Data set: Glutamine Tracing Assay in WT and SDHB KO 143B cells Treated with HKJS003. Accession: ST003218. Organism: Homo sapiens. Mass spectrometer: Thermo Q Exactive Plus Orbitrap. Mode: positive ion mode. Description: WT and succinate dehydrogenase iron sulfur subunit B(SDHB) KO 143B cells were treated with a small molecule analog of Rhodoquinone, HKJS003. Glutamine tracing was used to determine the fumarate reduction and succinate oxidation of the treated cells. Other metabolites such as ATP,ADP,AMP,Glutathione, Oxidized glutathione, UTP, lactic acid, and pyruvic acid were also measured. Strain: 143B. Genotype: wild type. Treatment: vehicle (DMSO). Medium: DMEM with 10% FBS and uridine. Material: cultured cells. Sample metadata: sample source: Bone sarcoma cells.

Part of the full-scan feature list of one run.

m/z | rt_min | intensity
188.111 | 13.31 | 4.3e4
150.027 | 13.34 | 4.2e4
130.154 | 13.36 | 1.7e5
165.091 | 13.36 | 5.7e4
145.170 | 13.36 | 5.7e4
139.112 | 13.36 | 5.4e4
116.144 | 13.36 | 5.2e4
350.327 | 13.36 | 5.2e4
166.134 | 13.36 | 4.5e4
96.056 | 13.36 | 4.3e4
177.127 | 13.36 | 4.0e4
216.123 | 13.36 | 3.5e4
138.055 | 13.38 | 6.6e4
130.169 | 13.38 | 5.5e4
135.117 | 13.38 | 5.3e4
181.015 | 13.38 | 4.4e4
71.069 | 13.38 | 3.5e4
94.046 | 13.41 | 7.5e4
190.108 | 13.41 | 5.2e4
300.254 | 13.41 | 4.2e4
391.284 | 13.41 | 3.9e4
180.067 | 13.43 | 4.3e4
113.104 | 13.43 | 3.6e4
107.967 | 13.46 | 3.6e4
119.086 | 13.48 | 9.0e4
223.955 | 13.48 | 7.0e4
165.139 | 13.48 | 5.0e4
139.050 | 13.48 | 5.0e4
240.144 | 13.48 | 4.3e4
253.180 | 13.48 | 4.3e4
189.135 | 13.50 | 1.6e5
108.058 | 13.50 | 1.2e5
279.102 | 13.50 | 5.6e4
304.176 | 13.50 | 4.1e4
133.080 | 13.50 | 3.5e4
89.055 | 13.53 | 4.1e4
222.112 | 13.55 | 5.9e4
158.081 | 13.55 | 5.6e4
194.154 | 13.55 | 5.4e4
151.075 | 13.55 | 4.9e4
161.096 | 13.55 | 4.5e4
221.017 | 13.55 | 4.5e4
252.163 | 13.58 | 1.0e5
236.957 | 13.58 | 8.0e4
311.295 | 13.58 | 5.8e4
198.149 | 13.58 | 5.2e4
177.128 | 13.58 | 4.9e4
225.149 | 13.58 | 4.7e4
110.055 | 13.58 | 4.6e4
274.201 | 13.58 | 4.4e4
130.169 | 13.58 | 4.3e4
165.128 | 13.58 | 4.0e4
232.170 | 13.60 | 4.7e4
179.107 | 13.62 | 5.4e4
71.069 | 13.62 | 4.2e4
164.070 | 13.62 | 4.1e4
205.004 | 13.62 | 3.9e4
145.097 | 13.65 | 6.8e4
126.078 | 13.65 | 6.4e4
99.045 | 13.65 | 6.4e4
171.142 | 13.65 | 5.6e4
162.091 | 13.65 | 5.6e4
130.154 | 13.67 | 1.8e5
150.103 | 13.67 | 4.8e4
134.071 | 13.67 | 4.4e4
117.066 | 13.67 | 4.4e4
377.229 | 13.67 | 4.2e4
130.174 | 13.67 | 3.3e4
239.201 | 13.70 | 6.0e4
168.077 | 13.70 | 5.9e4
142.142 | 13.70 | 5.2e4
184.986 | 13.70 | 5.1e4
196.126 | 13.70 | 4.4e4
165.071 | 13.70 | 4.3e4
154.134 | 13.70 | 3.7e4
138.066 | 13.72 | 5.6e4
222.149 | 13.72 | 4.9e4
197.017 | 13.72 | 4.5e4
85.065 | 13.75 | 4.6e4
214.180 | 13.75 | 4.6e4
102.055 | 13.75 | 4.5e4
117.139 | 13.75 | 4.0e4
184.889 | 13.75 | 3.6e4
187.097 | 13.75 | 3.5e4
279.102 | 13.77 | 5.7e4
116.144 | 13.77 | 4.9e4
391.284 | 13.77 | 4.8e4
207.138 | 13.77 | 4.2e4
148.076 | 13.79 | 5.5e4
144.066 | 13.79 | 4.5e4
104.107 | 13.82 | 2.1e5
152.118 | 13.82 | 5.7e4
217.950 | 13.84 | 3.8e4
222.921 | 13.84 | 3.7e4
231.008 | 13.87 | 6.2e4
166.134 | 13.87 | 4.9e4
280.984 | 13.87 | 4.9e4
160.984 | 13.87 | 4.7e4
259.191 | 13.87 | 4.7e4
106.087 | 13.87 | 4.6e4
131.070 | 13.89 | 5.1e4
191.129 | 13.89 | 4.8e4
93.070 | 13.89 | 4.7e4
314.105 | 13.89 | 3.3e4
167.082 | 13.91 | 5.3e4
165.071 | 13.91 | 5.0e4
206.118 | 13.91 | 4.9e4
215.158 | 13.91 | 4.6e4
164.070 | 13.91 | 3.7e4
159.100 | 13.94 | 7.6e4
181.015 | 13.94 | 4.6e4
89.073 | 13.94 | 4.2e4
119.086 | 13.96 | 1.1e5
135.117 | 13.96 | 5.5e4
220.133 | 13.96 | 5.3e4
180.067 | 13.96 | 3.6e4
180.150 | 13.99 | 4.3e4
156.081 | 13.99 | 4.3e4
155.082 | 13.99 | 4.2e4
117.066 | 14.01 | 4.2e4
130.154 | 14.03 | 1.6e5
108.058 | 14.03 | 1.0e5
198.149 | 14.03 | 4.8e4
761.221 | 14.03 | 4.6e4
186.185 | 14.03 | 4.3e4
157.994 | 14.03 | 4.0e4
165.049 | 14.03 | 3.4e4
141.114 | 14.06 | 8.6e4
246.170 | 14.06 | 5.4e4
216.123 | 14.06 | 4.4e4
188.111 | 14.06 | 4.3e4
144.077 | 14.06 | 4.1e4
148.087 | 14.06 | 4.1e4
107.061 | 14.08 | 5.2e4
84.064 | 14.08 | 4.2e4
96.056 | 14.08 | 4.1e4
141.066 | 14.11 | 5.1e4
150.027 | 14.11 | 4.5e4
187.181 | 14.11 | 4.2e4
193.144 | 14.13 | 6.2e4
88.079 | 14.13 | 5.3e4
300.254 | 14.13 | 4.6e4
251.201 | 14.13 | 4.0e4
185.154 | 14.15 | 4.9e4
163.098 | 14.15 | 4.7e4
232.170 | 14.15 | 4.3e4
391.284 | 14.15 | 3.6e4
119.086 | 14.18 | 9.0e4
274.201 | 14.18 | 5.0e4
297.960 | 14.18 | 5.0e4
102.055 | 14.18 | 4.1e4
140.071 | 14.18 | 3.9e4
130.171 | 14.20 | 4.8e4
107.967 | 14.20 | 4.4e4
217.107 | 14.20 | 3.6e4
259.190 | 14.23 | 4.2e4
187.144 | 14.23 | 3.8e4
210.149 | 14.25 | 3.9e4
151.076 | 14.25 | 3.8e4
157.994 | 14.25 | 3.8e4
130.155 | 14.27 | 1.6e5
186.185 | 14.27 | 5.8e4
83.050 | 14.27 | 4.2e4
108.058 | 14.30 | 1.1e5
237.149 | 14.30 | 3.6e4
169.086 | 14.32 | 5.3e4
119.086 | 14.35 | 9.5e4
236.165 | 14.35 | 6.5e4
222.112 | 14.35 | 6.3e4
134.097 | 14.35 | 5.9e4
100.040 | 14.35 | 5.0e4
144.066 | 14.35 | 4.3e4
106.053 | 14.35 | 3.8e4
197.009 | 14.35 | 3.8e4
120.056 | 14.35 | 3.5e4
182.154 | 14.37 | 6.8e4
160.153 | 14.37 | 5.0e4
294.228 | 14.37 | 4.4e4
176.107 | 14.37 | 4.0e4
99.081 | 14.37 | 3.9e4
76.104 | 14.37 | 3.9e4
108.058 | 14.39 | 1.2e5
74.101 | 14.39 | 8.1e4
149.133 | 14.42 | 5.8e4
183.113 | 14.42 | 5.4e4
115.076 | 14.42 | 4.9e4
156.081 | 14.42 | 4.6e4
375.938 | 14.42 | 4.2e4
187.097 | 14.42 | 3.9e4
227.128 | 14.44 | 5.1e4
304.176 | 14.44 | 4.6e4
85.065 | 14.44 | 4.6e4
130.168 | 14.47 | 5.9e4
106.087 | 14.47 | 5.4e4
391.284 | 14.47 | 4.5e4
165.071 | 14.49 | 3.8e4
130.154 | 14.51 | 1.8e5
193.144 | 14.51 | 5.5e4
140.071 | 14.51 | 5.3e4
165.128 | 14.51 | 4.9e4
